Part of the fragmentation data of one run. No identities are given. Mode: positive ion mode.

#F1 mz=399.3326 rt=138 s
| m/z | rel. int. |
|---|---|
| 279.2173 | 100 |
| 381.3150 | 27 |
| 339.2743 | 25 |
| 280.2202 | 16 |
| 298.2010 | 16 |
| 295.1997 | 15 |
| 339.2422 | 13 |
| 297.2261 | 7 |
| 339.2988 | 7 |
| 297.2026 | 6 |
| 381.3456 | 5 |
| 296.1907 | 5 |
| 340.2409 | 5 |
| 321.2475 | 4 |

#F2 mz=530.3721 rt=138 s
| m/z | rel. int. |
|---|---|
| 530.3732 | 100 |
| 489.2242 | 86 |
| 471.2996 | 46 |
| 232.9834 | 21 |
| 341.3035 | 5 |
| 104.1071 | 4 |
| 250.9941 | 3 |
| 507.2364 | 3 |
| 148.8895 | 2 |
| 487.6825 | 2 |
| 427.2826 | 2 |
| 146.8734 | 2 |

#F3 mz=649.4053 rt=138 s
| m/z | rel. int. |
|---|---|
| 649.4038 | 100 |
| 319.1967 | 14 |
| 393.2318 | 6 |
| 487.2796 | 2 |
| 341.3054 | 2 |
| 184.0723 | 1 |
| 589.2051 | 1 |
| 647.3380 | 1 |
| 337.2104 | 1 |
| 589.4468 | 1 |
| 295.1941 | 1 |
| 393.0346 | 1 |
| 608.3966 | 1 |

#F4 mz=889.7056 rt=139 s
| m/z | rel. int. |
|---|---|
| 829.6484 | 100 |
| 847.6603 | 14 |
| 889.7028 | 12 |
| 769.4371 | 2 |

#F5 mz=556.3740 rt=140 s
| m/z | rel. int. |
|---|---|
| 556.3692 | 100 |
| 497.3026 | 32 |
| 496.2319 | 10 |
| 407.3175 | 6 |
| 497.3229 | 5 |
| 104.1076 | 3 |
| 362.3219 | 1 |

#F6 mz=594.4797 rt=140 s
| m/z | rel. int. |
|---|---|
| 594.4825 | 100 |
| 184.0725 | 31 |
| 338.2382 | 14 |
| 534.2900 | 8 |
| 453.3182 | 8 |
| 337.2675 | 6 |
| 559.4568 | 4 |
| 473.2558 | 4 |
| 461.2090 | 4 |
| 297.2226 | 3 |
| 279.2136 | 3 |
| 120.8837 | 3 |
| 104.1042 | 3 |
| 576.4279 | 2 |

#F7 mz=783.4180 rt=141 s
| m/z | rel. int. |
|---|---|
| 783.4202 | 100 |
| 724.3914 | 9 |
| 311.2822 | 6 |
| 427.0202 | 4 |
| 527.1787 | 4 |
| 723.4103 | 4 |
| 753.4224 | 3 |
| 747.4907 | 3 |
| 546.3470 | 3 |
| 524.3845 | 3 |
| 524.3663 | 3 |
| 184.0747 | 3 |
| 104.1070 | 2 |
| 723.2831 | 2 |

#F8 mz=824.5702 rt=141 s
| m/z | rel. int. |
|---|---|
| 824.5683 | 100 |
| 546.3540 | 20 |
| 487.2775 | 6 |
| 465.2332 | 6 |
| 783.4143 | 4 |
| 568.3386 | 4 |
| 524.3721 | 2 |
| 184.0753 | 2 |
| 721.4584 | 2 |
| 806.5355 | 2 |
| 262.0788 | 2 |
| 484.2605 | 1 |
| 821.9822 | 1 |
| 203.0102 | 1 |

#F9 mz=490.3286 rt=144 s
| m/z | rel. int. |
|---|---|
| 490.3288 | 100 |
| 318.3182 | 19 |
| 336.3273 | 11 |
| 472.3298 | 11 |
| 472.3086 | 7 |
| 488.8243 | 4 |
| 359.3242 | 2 |
| 155.0091 | 2 |
| 95.0879 | 1 |

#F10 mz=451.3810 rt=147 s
| m/z | rel. int. |
|---|---|
| 451.3777 | 100 |
| 321.2469 | 43 |
| 391.3209 | 39 |
| 165.0905 | 34 |
| 151.0758 | 27 |
| 279.1958 | 26 |
| 335.2575 | 25 |
| 293.2114 | 21 |
| 265.1796 | 21 |
| 251.1660 | 19 |
| 321.2059 | 18 |
| 369.1596 | 16 |
| 307.2244 | 14 |
| 177.0881 | 13 |

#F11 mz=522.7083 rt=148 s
| m/z | rel. int. |
|---|---|
| 459.2184 | 100 |
| 491.7981 | 47 |
| 500.8029 | 36 |
| 477.2296 | 36 |
| 184.0732 | 34 |
| 506.3622 | 30 |
| 192.9562 | 14 |
| 136.9305 | 14 |
| 104.1077 | 13 |
| 403.1917 | 7 |
| 492.2988 | 7 |
| 341.3067 | 6 |
| 460.2171 | 5 |
| 323.2293 | 5 |

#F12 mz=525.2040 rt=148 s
| m/z | rel. int. |
|---|---|
| 184.0732 | 100 |
| 507.3661 | 36 |
| 185.0761 | 21 |
| 104.1081 | 21 |
| 506.3623 | 13 |
| 124.9996 | 7 |
| 86.0982 | 5 |
| 105.1103 | 4 |
| 342.3093 | 4 |
| 258.1108 | 3 |
| 341.3041 | 2 |

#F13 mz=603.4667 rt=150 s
| m/z | rel. int. |
|---|---|
| 321.2108 | 100 |
| 603.4672 | 59 |
| 339.2220 | 7 |

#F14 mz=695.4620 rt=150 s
| m/z | rel. int. |
|---|---|
| 695.4549 | 100 |
| 413.0300 | 11 |
| 554.3417 | 10 |
| 660.4355 | 9 |
| 677.4617 | 8 |
| 580.5417 | 7 |
| 635.3105 | 6 |
| 321.2116 | 5 |
| 636.3842 | 5 |
| 184.0707 | 4 |
| 635.4089 | 4 |
| 677.4108 | 4 |
| 636.3517 | 4 |
| 635.3745 | 4 |

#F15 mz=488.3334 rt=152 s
| m/z | rel. int. |
|---|---|
| 488.3334 | 100 |
| 445.2921 | 95 |
| 427.2818 | 64 |
| 341.3071 | 20 |
| 161.0183 | 10 |
| 310.3120 | 5 |
| 365.3282 | 5 |
| 428.0127 | 5 |
| 179.0262 | 4 |
| 471.3342 | 3 |
| 445.3888 | 3 |
| 403.2372 | 3 |
| 470.3326 | 2 |
| 429.2257 | 2 |

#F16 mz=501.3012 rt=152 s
| m/z | rel. int. |
|---|---|
| 501.2993 | 100 |
| 459.2168 | 23 |
| 479.7782 | 11 |
| 477.2360 | 11 |
| 346.9781 | 10 |
| 321.2090 | 9 |
| 403.2018 | 9 |
| 234.9131 | 7 |
| 62.0643 | 7 |
| 192.9592 | 6 |
| 136.9307 | 5 |
| 499.7376 | 5 |
| 290.9480 | 5 |
| 341.3149 | 4 |

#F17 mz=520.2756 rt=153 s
| m/z | rel. int. |
|---|---|
| 520.2761 | 100 |
| 459.2181 | 55 |
| 503.2363 | 11 |
| 377.0949 | 10 |
| 477.2324 | 10 |
| 136.9312 | 9 |
| 195.0391 | 7 |
| 489.7503 | 7 |
| 321.0334 | 6 |
| 192.9611 | 6 |
| 479.2098 | 5 |
| 477.2431 | 5 |
| 161.9592 | 4 |
| 174.9453 | 2 |

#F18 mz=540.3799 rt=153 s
| m/z | rel. int. |
|---|---|
| 540.3813 | 100 |
| 482.3276 | 64 |
| 523.4261 | 27 |
| 59.0638 | 20 |
| 522.1969 | 13 |
| 372.2320 | 12 |
| 499.2489 | 10 |
| 400.9813 | 8 |
| 480.2197 | 8 |
| 464.3184 | 8 |
| 341.3056 | 7 |
| 523.4005 | 5 |
| 480.2028 | 5 |
| 177.1088 | 4 |

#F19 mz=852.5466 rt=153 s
| m/z | rel. int. |
|---|---|
| 852.5433 | 100 |
| 520.2745 | 27 |
| 791.4909 | 26 |
| 459.2233 | 13 |
| 793.4701 | 10 |
| 669.4857 | 3 |
| 477.2222 | 2 |
| 849.8629 | 2 |
| 184.0742 | 2 |
| 371.2268 | 2 |
| 477.2436 | 2 |
| 364.2581 | 1 |
| 834.5203 | 1 |
| 459.2591 | 1 |

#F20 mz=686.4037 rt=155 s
| m/z | rel. int. |
|---|---|
| 686.4063 | 100 |
| 659.2870 | 89 |
| 627.3318 | 37 |
| 503.3447 | 18 |
| 626.4633 | 11 |
| 645.3241 | 10 |
| 184.0699 | 8 |
| 645.3508 | 7 |
| 184.0756 | 7 |
| 545.3813 | 7 |
| 669.3991 | 6 |
| 645.4422 | 6 |
| 644.3174 | 6 |
| 391.1636 | 5 |

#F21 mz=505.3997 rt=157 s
| m/z | rel. int. |
|---|---|
| 447.3484 | 100 |
| 505.4021 | 53 |
| 59.0627 | 6 |
| 251.1269 | 5 |
| 321.2046 | 5 |
| 464.2224 | 5 |
| 237.1132 | 3 |
| 461.2699 | 2 |

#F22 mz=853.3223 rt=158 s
| m/z | rel. int. |
|---|---|
| 853.3177 | 100 |
| 659.2888 | 62 |
| 217.0175 | 37 |
| 637.3013 | 3 |
| 638.3125 | 2 |

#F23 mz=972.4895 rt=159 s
| m/z | rel. int. |
|---|---|
| 637.3079 | 100 |
| 654.3348 | 26 |
| 972.4882 | 16 |
| 581.2446 | 16 |
| 525.1808 | 2 |

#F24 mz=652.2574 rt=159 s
| m/z | rel. int. |
|---|---|
| 637.3082 | 100 |
| 184.0754 | 59 |
| 467.3736 | 49 |
| 637.3616 | 43 |
| 539.0818 | 39 |
| 197.0808 | 24 |
| 601.0844 | 14 |
| 400.9843 | 11 |

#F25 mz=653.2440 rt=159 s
| m/z | rel. int. |
|---|---|
| 637.3076 | 100 |
| 581.2417 | 22 |
| 525.2017 | 13 |
| 581.2689 | 10 |
| 638.2808 | 3 |

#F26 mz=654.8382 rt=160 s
| m/z | rel. int. |
|---|---|
| 637.3081 | 100 |
| 581.2452 | 58 |
| 638.3124 | 28 |
| 525.1820 | 16 |
| 582.2493 | 11 |
| 337.0260 | 6 |
| 393.0884 | 5 |
| 469.1205 | 3 |

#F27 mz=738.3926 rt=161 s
| m/z | rel. int. |
|---|---|
| 738.3942 | 100 |
| 637.3032 | 65 |
| 581.2452 | 32 |
| 102.0931 | 8 |
| 525.1804 | 5 |
| 393.0831 | 2 |
| 337.0220 | 2 |
| 102.1306 | 1 |
| 525.2050 | 1 |

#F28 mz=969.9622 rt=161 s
| m/z | rel. int. |
|---|---|
| 969.9573 | 100 |
| 659.2924 | 36 |
| 660.2975 | 19 |
| 643.3087 | 11 |
| 651.8104 | 8 |
| 651.2955 | 5 |
| 643.3291 | 4 |
| 957.4825 | 4 |
| 644.3278 | 3 |
| 644.3088 | 1 |
| 966.8856 | 1 |
| 661.3272 | 1 |
| 660.3373 | 1 |
| 651.7902 | 1 |

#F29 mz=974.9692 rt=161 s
| m/z | rel. int. |
|---|---|
| 637.3075 | 100 |
| 659.2885 | 79 |
| 581.2431 | 18 |
| 654.3303 | 15 |
| 639.3128 | 7 |
| 638.3087 | 7 |
| 966.4512 | 4 |
| 655.3395 | 3 |
| 640.3181 | 3 |
| 644.3205 | 2 |

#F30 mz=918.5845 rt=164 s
| m/z | rel. int. |
|---|---|
| 637.3071 | 100 |
| 918.5802 | 72 |
| 581.2437 | 26 |
| 525.1813 | 4 |
| 282.2797 | 3 |

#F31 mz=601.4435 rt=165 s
| m/z | rel. int. |
|---|---|
| 601.4460 | 100 |
| 541.2568 | 59 |
| 592.9289 | 16 |
| 347.2291 | 7 |
| 177.1125 | 6 |
| 133.0850 | 5 |
| 89.0621 | 5 |
| 541.2135 | 4 |
| 232.9828 | 3 |
| 599.5440 | 3 |
| 195.0360 | 3 |
| 583.4587 | 3 |
| 407.3727 | 3 |
| 480.8158 | 3 |

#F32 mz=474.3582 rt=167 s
| m/z | rel. int. |
|---|---|
| 474.3648 | 100 |
| 352.3234 | 46 |
| 335.3037 | 30 |
| 335.2930 | 28 |
| 105.0337 | 25 |
| 439.3653 | 21 |
| 421.3536 | 14 |
| 195.0342 | 12 |
| 95.0899 | 10 |
| 457.3768 | 7 |
| 456.3698 | 7 |
| 196.0403 | 7 |
| 161.1326 | 7 |
| 354.2446 | 6 |

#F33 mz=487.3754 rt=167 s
| m/z | rel. int. |
|---|---|
| 293.2987 | 100 |
| 487.3756 | 93 |
| 427.0090 | 62 |
| 427.3563 | 48 |
| 324.9194 | 31 |
| 177.0914 | 24 |
| 445.0258 | 23 |
| 399.3636 | 13 |
| 217.0201 | 10 |
| 146.8721 | 10 |
| 427.0352 | 8 |
| 427.2150 | 8 |
| 360.1645 | 8 |
| 191.1302 | 7 |

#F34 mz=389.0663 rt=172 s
| m/z | rel. int. |
|---|---|
| 195.0363 | 100 |
| 116.9687 | 36 |
| 371.0559 | 18 |
| 389.0671 | 5 |
| 134.9790 | 4 |

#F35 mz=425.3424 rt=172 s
| m/z | rel. int. |
|---|---|
| 425.3382 | 100 |
| 354.3652 | 11 |
| 116.9723 | 7 |
| 195.0436 | 5 |
| 59.0632 | 5 |
| 135.1164 | 4 |
| 237.1138 | 4 |
| 195.0282 | 4 |
| 365.2401 | 4 |
| 121.0670 | 3 |
| 134.1017 | 2 |
| 324.2214 | 2 |
| 133.1044 | 2 |
| 109.1029 | 2 |

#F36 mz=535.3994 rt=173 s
| m/z | rel. int. |
|---|---|
| 535.3973 | 100 |
| 526.8867 | 13 |
| 177.1126 | 8 |
| 221.1404 | 6 |
| 195.0375 | 6 |
| 133.0867 | 5 |
| 155.0993 | 4 |
| 384.2870 | 3 |
| 89.0609 | 2 |

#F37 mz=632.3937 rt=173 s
| m/z | rel. int. |
|---|---|
| 632.3946 | 100 |
| 491.3724 | 66 |
| 614.3944 | 11 |
| 195.0343 | 11 |
| 614.3402 | 6 |
| 614.4206 | 6 |
| 341.3041 | 6 |
| 323.0909 | 3 |
| 491.4150 | 3 |
| 438.2977 | 2 |
| 402.9753 | 2 |

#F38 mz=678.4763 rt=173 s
| m/z | rel. int. |
|---|---|
| 678.4709 | 100 |
| 184.0746 | 16 |
| 643.4588 | 14 |
| 661.4944 | 5 |
| 661.4219 | 2 |
| 484.4100 | 2 |
| 184.0960 | 1 |
| 277.2153 | 1 |
| 580.5353 | 1 |
| 367.2459 | 1 |
| 547.4494 | 1 |

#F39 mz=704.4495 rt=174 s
| m/z | rel. int. |
|---|---|
| 704.4510 | 100 |
| 645.3776 | 16 |
| 521.3821 | 13 |
| 585.3194 | 7 |
| 510.3905 | 6 |
| 461.3257 | 4 |
| 184.0724 | 3 |
| 644.3913 | 3 |
| 686.4874 | 1 |
| 644.3413 | 1 |
| 644.4182 | 1 |
| 435.3098 | 1 |
| 686.4485 | 1 |
| 686.4055 | 1 |

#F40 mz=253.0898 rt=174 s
| m/z | rel. int. |
|---|---|
| 195.0358 | 100 |
| 116.9686 | 74 |
| 59.0638 | 40 |
| 253.0906 | 7 |
| 134.9784 | 6 |
| 114.9528 | 3 |
| 152.9882 | 3 |
| 88.9393 | 2 |

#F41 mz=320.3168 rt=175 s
| m/z | rel. int. |
|---|---|
| 303.2883 | 100 |
| 320.3209 | 31 |
| 107.0695 | 26 |
| 89.0620 | 19 |
| 71.0858 | 6 |
| 57.0731 | 5 |
| 195.0311 | 5 |
| 85.1028 | 4 |
| 107.0790 | 4 |

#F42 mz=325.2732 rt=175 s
| m/z | rel. int. |
|---|---|
| 325.2720 | 100 |
| 95.0858 | 12 |
| 307.3034 | 3 |
| 224.1102 | 2 |

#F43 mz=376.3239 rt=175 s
| m/z | rel. int. |
|---|---|
| 376.3260 | 100 |
| 335.2269 | 64 |
| 359.3083 | 19 |
| 341.3015 | 18 |
| 353.2282 | 9 |
| 359.3294 | 6 |
| 146.1046 | 4 |
| 123.1196 | 3 |
| 69.0768 | 3 |
| 146.8721 | 2 |
| 265.2563 | 2 |

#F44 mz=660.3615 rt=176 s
| m/z | rel. int. |
|---|---|
| 195.0362 | 100 |
| 466.3317 | 35 |
| 443.2362 | 9 |
| 294.3203 | 9 |
| 116.9664 | 7 |
| 625.1893 | 7 |
| 184.0745 | 4 |
| 312.3225 | 3 |
| 134.9762 | 3 |

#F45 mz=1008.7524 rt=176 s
| m/z | rel. int. |
|---|---|
| 1008.7496 | 100 |
| 991.7180 | 5 |
| 466.3284 | 3 |
| 1005.5363 | 3 |
| 814.5752 | 2 |
| 133.0848 | 2 |
| 177.1088 | 1 |
| 377.2586 | 1 |
| 990.6185 | 1 |
| 89.0606 | 1 |

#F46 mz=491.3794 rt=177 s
| m/z | rel. int. |
|---|---|
| 362.2498 | 100 |
| 473.3466 | 33 |
| 402.9893 | 30 |
| 195.0528 | 28 |
| 448.2898 | 21 |
| 343.0412 | 9 |

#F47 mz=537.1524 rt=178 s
| m/z | rel. int. |
|---|---|
| 371.0997 | 100 |
| 355.0697 | 81 |
| 281.0502 | 37 |
| 267.0038 | 32 |
| 223.0632 | 26 |
| 503.1052 | 9 |
| 537.1534 | 7 |
| 207.0347 | 7 |
| 355.0935 | 6 |
| 73.0465 | 6 |
| 297.0776 | 5 |
| 504.1127 | 4 |
| 238.9953 | 4 |
| 223.0776 | 4 |

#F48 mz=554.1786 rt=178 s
| m/z | rel. int. |
|---|---|
| 371.1027 | 100 |
| 355.0716 | 83 |
| 223.0642 | 34 |
| 281.0522 | 27 |
| 266.9998 | 24 |
| 554.1782 | 19 |
| 207.0322 | 12 |
| 537.1521 | 9 |
| 297.0827 | 8 |
| 519.1390 | 6 |
| 341.0186 | 4 |
| 445.1214 | 3 |
| 73.0490 | 3 |
| 429.0916 | 2 |

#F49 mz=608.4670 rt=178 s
| m/z | rel. int. |
|---|---|
| 608.4710 | 100 |
| 309.2807 | 55 |
| 591.4533 | 23 |
| 467.3764 | 18 |
| 207.0329 | 14 |
| 281.0522 | 13 |
| 267.0010 | 12 |
| 355.0703 | 10 |
| 184.0741 | 7 |
| 548.3304 | 7 |
| 195.0389 | 5 |
| 223.0673 | 3 |
| 326.9647 | 3 |
| 267.0233 | 2 |

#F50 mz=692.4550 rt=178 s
| m/z | rel. int. |
|---|---|
| 692.4592 | 100 |
| 184.0733 | 30 |
| 648.4402 | 3 |
| 125.0004 | 2 |

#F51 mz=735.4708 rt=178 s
| m/z | rel. int. |
|---|---|
| 735.4628 | 100 |
| 601.4214 | 20 |
| 475.2660 | 18 |
| 647.3522 | 10 |
| 195.0373 | 10 |
| 729.5279 | 5 |
| 475.2827 | 4 |
| 184.0740 | 3 |

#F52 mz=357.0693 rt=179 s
| m/z | rel. int. |
|---|---|
| 357.0695 | 100 |
| 268.9969 | 39 |
| 252.9669 | 18 |
| 73.0492 | 7 |
| 269.0187 | 6 |
| 267.0004 | 6 |
| 265.2538 | 6 |
| 74.0540 | 4 |
| 287.0033 | 4 |
| 267.9966 | 3 |
| 247.2506 | 2 |

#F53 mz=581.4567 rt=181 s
| m/z | rel. int. |
|---|---|
| 581.4542 | 100 |
| 59.0633 | 19 |
| 505.3965 | 16 |
| 487.3747 | 13 |
| 521.4386 | 12 |
| 440.3444 | 8 |
| 563.3497 | 7 |
| 563.4528 | 6 |
| 427.3560 | 4 |
| 445.3608 | 3 |
| 195.0358 | 3 |
| 505.4150 | 3 |
| 487.4116 | 2 |
| 165.0892 | 2 |

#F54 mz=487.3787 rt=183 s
| m/z | rel. int. |
|---|---|
| 487.3842 | 100 |
| 427.0153 | 61 |
| 427.3646 | 36 |
| 232.9809 | 17 |
| 324.9068 | 13 |
| 293.2987 | 7 |
| 165.0907 | 7 |
| 371.2853 | 7 |
| 146.8749 | 6 |
| 469.3388 | 4 |
| 445.0256 | 4 |
| 427.4047 | 4 |
| 219.1394 | 4 |
| 342.9060 | 4 |

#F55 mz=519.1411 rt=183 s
| m/z | rel. int. |
|---|---|
| 281.0504 | 100 |
| 519.1409 | 73 |
| 503.1161 | 39 |
| 415.0406 | 27 |
| 147.0667 | 21 |
| 326.9665 | 21 |
| 341.0216 | 18 |
| 299.0602 | 11 |
| 73.0503 | 9 |
| 221.0826 | 8 |
| 207.0324 | 8 |
| 223.0653 | 7 |
| 297.0802 | 7 |
| 265.0262 | 6 |

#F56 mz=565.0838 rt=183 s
| m/z | rel. int. |
|---|---|
| 371.0560 | 100 |
| 195.0365 | 25 |
| 329.0089 | 13 |
| 310.9989 | 7 |
| 565.0853 | 7 |
| 268.9507 | 3 |
| 353.0443 | 3 |
| 116.9681 | 3 |

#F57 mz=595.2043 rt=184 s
| m/z | rel. int. |
|---|---|
| 401.1950 | 100 |
| 59.0640 | 21 |
| 289.0721 | 9 |
| 574.7863 | 9 |
| 535.1948 | 8 |
| 457.9986 | 4 |
| 576.1754 | 4 |
| 535.0618 | 4 |
| 195.0334 | 3 |
| 268.9545 | 3 |
| 535.2090 | 2 |

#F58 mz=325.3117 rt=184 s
| m/z | rel. int. |
|---|---|
| 325.3093 | 100 |
| 284.3188 | 93 |
| 109.0974 | 58 |
| 116.9735 | 30 |
| 97.0644 | 27 |

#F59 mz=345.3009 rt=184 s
| m/z | rel. int. |
|---|---|
| 327.2928 | 100 |
| 203.1473 | 16 |
| 116.9682 | 15 |
| 195.0400 | 12 |
| 99.1160 | 11 |
| 95.0914 | 8 |
| 71.0873 | 5 |
| 81.0695 | 3 |

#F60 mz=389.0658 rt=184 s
| m/z | rel. int. |
|---|---|
| 195.0362 | 100 |
| 116.9687 | 31 |
| 371.0554 | 15 |
| 389.0655 | 5 |
| 134.9790 | 4 |
| 152.9894 | 3 |

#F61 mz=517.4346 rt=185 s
| m/z | rel. int. |
|---|---|
| 193.0470 | 100 |
| 347.2936 | 71 |
| 232.9795 | 57 |
| 473.3572 | 57 |
| 387.3080 | 29 |
| 236.1649 | 26 |
| 499.3583 | 25 |
| 310.2744 | 24 |
| 406.0376 | 24 |
| 146.8738 | 22 |
| 457.3789 | 17 |
| 59.0646 | 14 |
| 482.0831 | 13 |
| 148.8893 | 9 |

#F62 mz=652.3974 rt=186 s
| m/z | rel. int. |
|---|---|
| 652.4013 | 100 |
| 458.3635 | 22 |
| 635.3270 | 13 |
| 511.3914 | 10 |
| 412.1528 | 10 |
| 539.0689 | 8 |
| 217.0186 | 6 |
| 184.0744 | 3 |
| 572.4186 | 3 |
| 384.9532 | 2 |
| 195.0350 | 2 |
| 309.2792 | 2 |
| 386.1404 | 2 |
| 525.0162 | 2 |

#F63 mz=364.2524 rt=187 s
| m/z | rel. int. |
|---|---|
| 323.2266 | 100 |
| 329.2922 | 33 |
| 347.3044 | 24 |
| 81.0724 | 6 |
| 195.0343 | 6 |
| 150.0325 | 4 |
| 149.0217 | 4 |
| 341.2434 | 3 |

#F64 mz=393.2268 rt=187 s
| m/z | rel. int. |
|---|---|
| 149.0233 | 100 |
| 376.2615 | 50 |
| 195.0365 | 17 |
| 249.1384 | 15 |
| 352.3119 | 13 |
| 167.0362 | 9 |
| 151.0762 | 7 |
| 375.3784 | 5 |
| 69.0761 | 5 |
| 180.0966 | 4 |
| 128.1128 | 3 |
| 121.0318 | 3 |
| 359.2837 | 3 |
| 293.0051 | 2 |

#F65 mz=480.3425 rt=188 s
| m/z | rel. int. |
|---|---|
| 480.3452 | 100 |
| 286.3092 | 76 |
| 308.3362 | 33 |
| 326.3412 | 23 |
| 462.3495 | 18 |
| 281.0479 | 14 |
| 406.3050 | 13 |
| 445.3618 | 12 |
| 444.3781 | 12 |
| 207.0322 | 11 |
| 326.9639 | 11 |
| 462.3992 | 9 |
| 355.0609 | 8 |
| 429.0868 | 7 |

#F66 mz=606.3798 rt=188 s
| m/z | rel. int. |
|---|---|
| 606.3779 | 100 |
| 392.2935 | 44 |
| 215.0910 | 27 |
| 412.0502 | 10 |
| 217.0182 | 9 |
| 411.0513 | 6 |
| 588.3699 | 6 |
| 294.3200 | 6 |
| 307.3028 | 5 |
| 184.0731 | 5 |
| 465.3541 | 5 |
| 141.0519 | 5 |
| 218.0203 | 4 |
| 113.0597 | 3 |

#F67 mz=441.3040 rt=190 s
| m/z | rel. int. |
|---|---|
| 441.2983 | 100 |
| 423.3079 | 22 |
| 323.2319 | 16 |
| 381.2734 | 10 |
| 381.1935 | 10 |
| 181.0464 | 10 |
| 165.0895 | 9 |
| 149.1338 | 9 |
| 191.1686 | 7 |
| 149.0950 | 6 |
| 317.1674 | 6 |
| 67.0570 | 3 |
| 175.1104 | 2 |

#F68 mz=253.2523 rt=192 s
| m/z | rel. int. |
|---|---|
| 195.0363 | 100 |
| 116.9688 | 87 |
| 59.0648 | 39 |
| 134.9779 | 5 |
| 114.9533 | 4 |
| 88.9378 | 3 |
| 152.9893 | 2 |

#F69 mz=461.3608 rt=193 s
| m/z | rel. int. |
|---|---|
| 461.3578 | 100 |
| 338.2007 | 17 |
| 195.0366 | 16 |
| 379.2247 | 10 |
| 443.3486 | 5 |
| 195.0503 | 4 |
| 400.9727 | 4 |
| 116.9701 | 3 |
| 443.3678 | 3 |
| 443.2508 | 3 |
| 415.3609 | 3 |
| 425.3484 | 2 |
| 420.2188 | 2 |
| 420.3663 | 2 |

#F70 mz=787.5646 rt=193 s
| m/z | rel. int. |
|---|---|
| 443.2683 | 100 |
| 787.5596 | 99 |
| 727.5400 | 47 |
| 309.2104 | 23 |
| 635.4952 | 11 |
| 383.2468 | 10 |
| 653.5029 | 10 |
| 401.2594 | 5 |
| 667.5179 | 4 |
| 769.5880 | 3 |
| 327.2198 | 3 |
| 705.4751 | 2 |
| 709.4752 | 2 |

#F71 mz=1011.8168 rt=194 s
| m/z | rel. int. |
|---|---|
| 1011.8161 | 100 |
| 667.5200 | 95 |
| 727.5416 | 13 |
| 309.2106 | 5 |
| 635.4929 | 3 |
| 653.5062 | 3 |
| 383.2477 | 2 |

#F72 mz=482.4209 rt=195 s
| m/z | rel. int. |
|---|---|
| 482.4215 | 100 |
| 85.0304 | 5 |
| 381.2725 | 4 |
| 323.2255 | 4 |
| 341.3027 | 3 |
| 441.3231 | 3 |
| 85.1056 | 2 |
| 381.1877 | 2 |
| 441.3468 | 1 |
| 392.1573 | 1 |
| 381.2064 | 1 |
| 85.0400 | 1 |

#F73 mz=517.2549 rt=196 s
| m/z | rel. int. |
|---|---|
| 517.2556 | 100 |
| 232.9826 | 37 |
| 250.9932 | 8 |
| 457.1617 | 5 |
| 148.8891 | 3 |
| 146.8713 | 3 |
| 433.1645 | 2 |
| 323.2283 | 2 |
| 190.9390 | 1 |

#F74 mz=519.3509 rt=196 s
| m/z | rel. int. |
|---|---|
| 519.3541 | 100 |
| 235.0778 | 20 |
| 195.0348 | 18 |
| 501.2786 | 7 |
| 461.2941 | 6 |
| 116.9673 | 4 |
| 501.3919 | 4 |
| 461.3243 | 3 |
| 233.9891 | 3 |
| 459.1630 | 3 |
| 134.9790 | 2 |
| 219.1212 | 2 |
| 59.0731 | 2 |
| 116.9800 | 1 |

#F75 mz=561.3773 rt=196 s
| m/z | rel. int. |
|---|---|
| 561.3795 | 100 |
| 217.0174 | 23 |
| 501.2794 | 17 |
| 519.2849 | 10 |
| 543.3372 | 7 |
| 499.3661 | 7 |
| 543.4144 | 5 |
| 305.2279 | 4 |
| 501.3625 | 4 |
| 184.0719 | 4 |
| 519.3245 | 3 |
| 501.3113 | 3 |
| 419.4196 | 2 |
| 399.1713 | 2 |

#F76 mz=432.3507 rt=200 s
| m/z | rel. int. |
|---|---|
| 432.3477 | 100 |
| 166.0498 | 59 |
| 238.0878 | 20 |
| 195.0382 | 18 |
| 237.0835 | 15 |
| 138.0551 | 15 |
| 350.2501 | 14 |
| 196.0374 | 12 |
| 116.9700 | 7 |
| 238.1548 | 5 |
| 415.2559 | 5 |
| 372.2367 | 4 |
| 414.3268 | 3 |
| 391.2285 | 3 |

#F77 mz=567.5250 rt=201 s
| m/z | rel. int. |
|---|---|
| 507.2317 | 100 |
| 567.5248 | 46 |
| 509.2979 | 25 |
| 549.3801 | 20 |
| 286.2525 | 19 |
| 549.4183 | 12 |
| 525.2468 | 8 |
| 491.4688 | 8 |
| 59.0618 | 7 |
| 195.0372 | 6 |
| 399.2616 | 4 |
| 521.3688 | 4 |
| 508.2657 | 4 |
| 507.1406 | 4 |

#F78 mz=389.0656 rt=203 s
| m/z | rel. int. |
|---|---|
| 195.0361 | 100 |
| 116.9686 | 33 |
| 371.0558 | 18 |
| 389.0674 | 6 |
| 134.9786 | 5 |
| 152.9890 | 3 |

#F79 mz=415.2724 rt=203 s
| m/z | rel. int. |
|---|---|
| 415.2761 | 100 |
| 355.2556 | 47 |
| 333.2696 | 29 |
| 281.2173 | 25 |
| 221.1458 | 16 |
| 303.0917 | 15 |
| 355.0867 | 15 |
| 279.2077 | 10 |
| 59.0603 | 10 |
| 73.0472 | 8 |
| 266.9955 | 8 |
| 371.0406 | 6 |
| 326.9593 | 6 |
| 295.1943 | 4 |

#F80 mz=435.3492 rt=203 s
| m/z | rel. int. |
|---|---|
| 334.2691 | 100 |
| 375.3325 | 93 |
| 352.1953 | 58 |
| 353.2369 | 43 |
| 417.3563 | 39 |
| 417.3717 | 24 |
| 195.0345 | 21 |
| 314.9971 | 20 |
| 221.1552 | 17 |
| 184.0712 | 10 |
| 417.3220 | 8 |
| 177.1075 | 8 |
| 153.0537 | 7 |

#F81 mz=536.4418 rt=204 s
| m/z | rel. int. |
|---|---|
| 536.4362 | 100 |
| 478.3911 | 89 |
| 460.3778 | 42 |
| 442.3674 | 11 |
| 59.0625 | 7 |
| 478.4168 | 7 |
| 518.3735 | 6 |
| 195.0283 | 4 |
| 59.0684 | 3 |

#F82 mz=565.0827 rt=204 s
| m/z | rel. int. |
|---|---|
| 371.0551 | 100 |
| 195.0366 | 29 |
| 329.0087 | 15 |
| 311.0012 | 9 |
| 116.9687 | 6 |
| 353.0506 | 4 |
| 565.0823 | 4 |
| 268.9513 | 3 |

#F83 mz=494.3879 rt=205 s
| m/z | rel. int. |
|---|---|
| 494.3852 | 100 |
| 476.3824 | 41 |
| 416.3549 | 29 |
| 436.3553 | 24 |
| 434.3187 | 20 |
| 333.2752 | 19 |
| 434.3701 | 19 |
| 398.3358 | 14 |
| 418.3582 | 13 |
| 388.3447 | 13 |
| 434.2195 | 11 |
| 434.1937 | 8 |
| 322.3445 | 7 |
| 149.0975 | 6 |

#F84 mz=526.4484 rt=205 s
| m/z | rel. int. |
|---|---|
| 526.4482 | 100 |
| 463.3774 | 38 |
| 491.3781 | 36 |
| 445.3638 | 24 |
| 337.2733 | 23 |
| 509.3485 | 11 |
| 229.1453 | 10 |
| 326.9713 | 10 |
| 405.3447 | 7 |
| 269.1039 | 7 |
| 508.2278 | 6 |
| 181.1238 | 6 |
| 177.0934 | 6 |
| 417.3778 | 6 |

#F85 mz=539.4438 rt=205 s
| m/z | rel. int. |
|---|---|
| 539.4453 | 100 |
| 59.0630 | 48 |
| 479.2177 | 12 |
| 59.0810 | 12 |
| 357.0721 | 4 |
| 59.0905 | 2 |
| 105.0374 | 1 |

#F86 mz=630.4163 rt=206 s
| m/z | rel. int. |
|---|---|
| 630.4162 | 100 |
| 239.1303 | 21 |
| 392.2893 | 16 |
| 165.0893 | 12 |
| 489.4076 | 12 |
| 307.3016 | 11 |
| 371.1059 | 8 |
| 526.3492 | 5 |
| 474.2528 | 5 |
| 338.2379 | 4 |
| 129.0537 | 3 |
| 211.1326 | 3 |
| 357.0987 | 3 |
| 123.0799 | 2 |

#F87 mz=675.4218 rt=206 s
| m/z | rel. int. |
|---|---|
| 195.0354 | 100 |
| 675.4141 | 25 |
| 534.4296 | 6 |
| 116.9691 | 6 |
| 657.4813 | 5 |
| 615.1795 | 3 |

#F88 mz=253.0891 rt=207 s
| m/z | rel. int. |
|---|---|
| 195.0365 | 100 |
| 116.9684 | 81 |
| 59.0639 | 41 |
| 134.9784 | 8 |
| 253.0903 | 8 |
| 152.9886 | 3 |
| 114.9535 | 3 |
| 88.9378 | 3 |

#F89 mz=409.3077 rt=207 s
| m/z | rel. int. |
|---|---|
| 349.2418 | 100 |
| 409.3101 | 91 |
| 151.0764 | 29 |
| 191.1080 | 13 |
| 391.3568 | 9 |
| 367.2578 | 9 |
| 195.0371 | 8 |
| 203.1072 | 8 |
| 189.0922 | 6 |
| 165.0905 | 5 |
| 219.1384 | 5 |
| 177.0958 | 4 |
| 231.1404 | 4 |
| 95.0862 | 4 |

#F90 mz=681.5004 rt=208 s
| m/z | rel. int. |
|---|---|
| 487.4004 | 100 |
| 681.4977 | 71 |
| 469.3887 | 21 |
| 672.9872 | 8 |
| 201.0422 | 8 |
| 133.0871 | 5 |
| 177.1105 | 5 |
| 646.4664 | 3 |
| 451.3799 | 3 |
| 663.9460 | 3 |
| 646.4938 | 2 |
| 621.3039 | 2 |

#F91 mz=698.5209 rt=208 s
| m/z | rel. int. |
|---|---|
| 504.3747 | 100 |
| 698.5207 | 73 |
| 217.0179 | 53 |
| 503.3708 | 13 |
| 529.3910 | 13 |
| 218.0206 | 11 |
| 613.4887 | 8 |
| 351.2554 | 7 |
| 611.4733 | 7 |
| 335.2565 | 6 |
| 587.0328 | 5 |
| 629.4836 | 4 |
| 603.0708 | 4 |
| 229.1447 | 3 |

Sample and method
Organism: Rattus norvegicus
Material: mammary gland fat pad
Method: QTOF positive mode
Data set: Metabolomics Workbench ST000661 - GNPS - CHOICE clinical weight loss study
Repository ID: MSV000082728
